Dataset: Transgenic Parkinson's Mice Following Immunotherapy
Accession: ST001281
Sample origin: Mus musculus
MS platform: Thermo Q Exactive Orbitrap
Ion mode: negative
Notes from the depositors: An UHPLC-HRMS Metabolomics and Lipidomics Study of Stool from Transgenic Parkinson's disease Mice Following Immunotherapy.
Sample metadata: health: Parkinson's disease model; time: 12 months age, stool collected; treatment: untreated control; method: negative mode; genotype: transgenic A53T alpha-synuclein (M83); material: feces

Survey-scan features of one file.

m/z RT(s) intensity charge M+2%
639.336 21 5.4e4 - -
517.264 21 5.2e4 - -
299.197 21 5.0e4 - -
521.347 21 4.2e4 - -
353.233 22 7.0e4 - -
379.212 22 4.7e4 - -
387.274 22 4.0e4 - -
551.292 22 6.0e4 - -
410.289 22 5.3e4 - -
513.252 22 5.2e4 - -
637.321 22 5.1e4 - -
258.915 22 5.1e4 - -
641.352 22 4.8e4 - -
505.317 22 4.7e4 - -
317.176 23 6.6e4 - -
551.195 23 4.0e4 - -
489.296 23 6.4e4 - -
223.798 23 6.2e4 - -
221.800 23 5.1e4 - -
275.906 23 5.0e4 - -
383.243 23 4.3e4 - -
623.341 23 4.0e4 - -
524.326 23 3.6e4 - -
341.898 23 3.0e4 - -
554.213 23 5.3e4 - -
377.939 23 4.8e4 - -
354.089 23 3.6e4 - -
230.148 24 6.0e4 - -
454.315 24 4.0e4 - -
225.796 24 3.6e4 - -
457.296 24 3.3e4 - -
393.265 24 3.2e4 - -
505.354 24 3.0e4 - -
454.322 24 5.7e4 - -
475.305 24 5.3e4 - -
485.291 24 4.6e4 - -
443.257 24 3.6e4 - -
689.185 24 3.4e4 - -
363.217 24 3.2e4 - -
621.198 24 2.8e4 - -
538.241 24 2.8e4 - -
365.233 24 2.6e4 - -
309.207 24 6.4e4 - -
629.371 24 5.0e4 - -
443.226 24 4.7e4 - -
375.229 24 4.6e4 - -
361.203 24 3.8e4 - -
349.214 24 3.6e4 - -
563.259 24 3.5e4 - -
524.232 24 3.1e4 - -
460.306 24 2.8e4 - -
292.163 24 2.8e4 - -
490.325 24 2.6e4 - -
295.154 25 6.6e4 - -
799.571 25 3.7e4 - -
335.223 25 5.9e4 - -
811.537 25 5.4e4 1 -
442.234 25 4.0e4 - -
535.300 25 3.8e4 - -
209.154 25 3.6e4 - -
534.351 25 3.3e4 - -
488.337 25 5.6e4 - -
536.366 25 4.4e4 - -
257.175 25 3.8e4 - -
448.316 25 3.1e4 - -
327.921 25 2.7e4 - -
384.915 26 5.2e4 - -
445.296 26 5.0e4 - -
434.263 26 3.8e4 - -
588.289 26 3.6e4 - -
385.015 26 3.4e4 - -
633.121 26 3.0e4 3 -
368.961 26 5.0e4 - -
248.981 26 2.8e4 - -
255.160 26 6.3e4 - -
309.171 26 5.6e4 - -
620.903 26 5.0e4 - -
477.321 26 4.4e4 - -
808.834 26 3.0e4 - -
291.901 26 2.5e4 - -
461.327 27 4.7e4 - -
384.902 27 2.8e4 - -
346.859 27 2.5e4 - -
513.913 27 2.1e4 - -
485.327 27 7.1e4 - -
605.888 27 6.5e4 - -
384.956 27 5.9e4 - -
504.936 27 5.5e4 - -
797.556 27 3.3e4 - -
578.868 27 2.5e4 - -
538.881 27 2.0e4 - -
242.943 27 5.7e4 - -
299.816 27 4.6e4 - -
204.964 27 4.0e4 - -
426.923 27 3.9e4 - -
384.968 27 3.4e4 - -
504.370 27 3.1e4 - -
538.349 27 2.4e4 - -
289.904 28 3.9e4 - -
248.992 28 3.4e4 - -
